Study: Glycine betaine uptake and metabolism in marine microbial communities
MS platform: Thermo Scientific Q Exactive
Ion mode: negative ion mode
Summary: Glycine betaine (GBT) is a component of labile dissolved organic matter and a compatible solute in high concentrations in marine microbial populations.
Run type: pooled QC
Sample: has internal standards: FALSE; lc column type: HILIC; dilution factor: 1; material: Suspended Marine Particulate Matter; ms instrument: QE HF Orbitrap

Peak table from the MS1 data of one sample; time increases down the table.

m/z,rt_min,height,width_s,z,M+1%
261.096,5.22,3.2e5,32,-,-
114.935,5.27,9.6e5,21,-,-
91.021,5.27,4.3e5,29,-,-
183.974,5.30,8.4e5,27,-,-
60.982,5.30,8.3e5,6,-,-
60.957,5.30,3.5e5,62,-,-
61.999,5.30,1.8e5,6,-,-
61.010,5.30,1.7e5,7,-,-
227.935,5.31,2.1e5,11,-,-
154.086,5.31,1.5e5,32,-,-
140.985,5.36,1.8e5,16,-,-
141.000,5.36,9.0e4,7,-,-
134.046,5.37,8.6e5,27,-,-
94.029,5.37,2.0e5,24,-,-
61.037,5.39,1.4e5,11,-,-
239.113,5.39,9.5e4,7,-,-
293.176,5.40,3.6e5,60,-,-
199.036,5.40,1.7e5,5,-,-
560.876,5.42,2.9e5,7,-,-
72.008,5.42,1.5e5,13,-,-
210.059,5.43,2.3e5,25,-,-
122.035,5.43,2.1e5,11,-,-
311.169,5.43,1.7e5,34,-,-
122.966,5.43,1.2e5,10,-,-
137.043,5.45,3.2e5,10,-,-
227.936,5.45,2.2e5,26,-,-
60.870,5.48,7.2e5,5,-,-
82.029,5.48,3.6e5,9,-,-
135.067,5.48,2.0e5,7,-,-
228.932,5.50,1.8e5,43,-,-
110.035,5.51,2.4e5,7,-,-
132.056,5.53,7.8e5,4,-,-
82.040,5.53,7.5e5,5,-,-
91.029,5.53,7.3e5,5,-,-
92.024,5.53,5.3e5,8,-,-
120.056,5.53,4.7e5,5,-,-
145.051,5.53,4.5e5,5,-,-
105.045,5.53,3.4e5,10,-,-
147.067,5.53,3.0e5,4,-,-
111.055,5.53,2.9e5,9,-,-
131.035,5.53,2.5e5,11,-,-
88.003,5.53,2.1e5,59,-,-
159.067,5.53,2.0e5,18,-,-
134.071,5.53,1.8e5,8,-,-
189.078,5.53,1.8e5,8,-,-
108.056,5.53,1.7e5,7,-,-
177.077,5.53,1.7e5,5,-,-
97.039,5.53,1.7e5,10,-,-
162.066,5.53,1.5e5,13,-,-
146.071,5.53,1.3e5,10,-,-
130.040,5.54,3.3e5,10,-,-
239.140,5.59,1.8e5,58,-,-
162.959,5.59,1.7e5,94,-,-
61.009,5.59,1.4e5,7,-,-
122.966,5.59,1.3e5,23,-,-
80.916,5.59,9.8e4,9,-,-
60.983,5.60,8.0e5,5,-,-
132.055,5.63,8.3e5,7,-,-
188.939,5.63,1.4e5,20,-,-
61.036,5.67,3.3e5,25,-,-
325.184,5.67,1.1e5,14,-,-
60.870,5.68,7.3e5,5,-,-
336.327,5.68,1.4e5,23,-,-
91.039,5.70,1.7e5,8,-,-
281.249,5.70,1.2e5,19,-,-
130.040,5.71,9.2e5,7,-,-
171.067,5.71,8.3e5,4,-,-
133.051,5.71,5.9e5,4,-,-
134.035,5.71,5.4e5,5,-,-
159.067,5.71,5.3e5,6,-,-
198.078,5.71,4.1e5,10,-,-
144.056,5.71,3.8e5,7,-,-
177.077,5.71,3.0e5,8,-,-
90.008,5.71,2.5e5,8,-,-
213.089,5.71,2.5e5,6,-,-
162.066,5.71,2.5e5,6,-,-
239.106,5.71,2.4e5,10,-,-
116.024,5.71,2.3e5,6,-,-
190.073,5.71,2.2e5,10,-,-
187.062,5.71,2.1e5,13,-,-
135.055,5.71,1.9e5,8,-,-
119.060,5.71,1.8e5,8,-,-
161.046,5.71,1.3e5,8,-,-
87.019,5.71,1.0e5,8,-,-
199.170,5.74,2.7e5,242,-,-
227.201,5.74,1.5e5,31,-,-
163.061,5.77,6.7e5,5,-,-
136.050,5.77,5.4e5,5,-,-
147.067,5.77,4.5e5,8,-,-
175.062,5.77,4.4e5,5,-,-
110.035,5.77,4.2e5,6,-,-
138.066,5.77,3.8e5,3,-,-
162.078,5.77,3.4e5,7,-,-
135.066,5.77,3.0e5,7,-,-
560.875,5.77,2.5e5,9,-,-
97.039,5.77,1.3e5,7,-,-
213.073,5.79,1.5e5,5,-,-
92.049,5.79,1.3e5,9,-,-
239.113,5.79,8.5e4,16,-,-
114.935,5.81,8.3e5,24,-,-
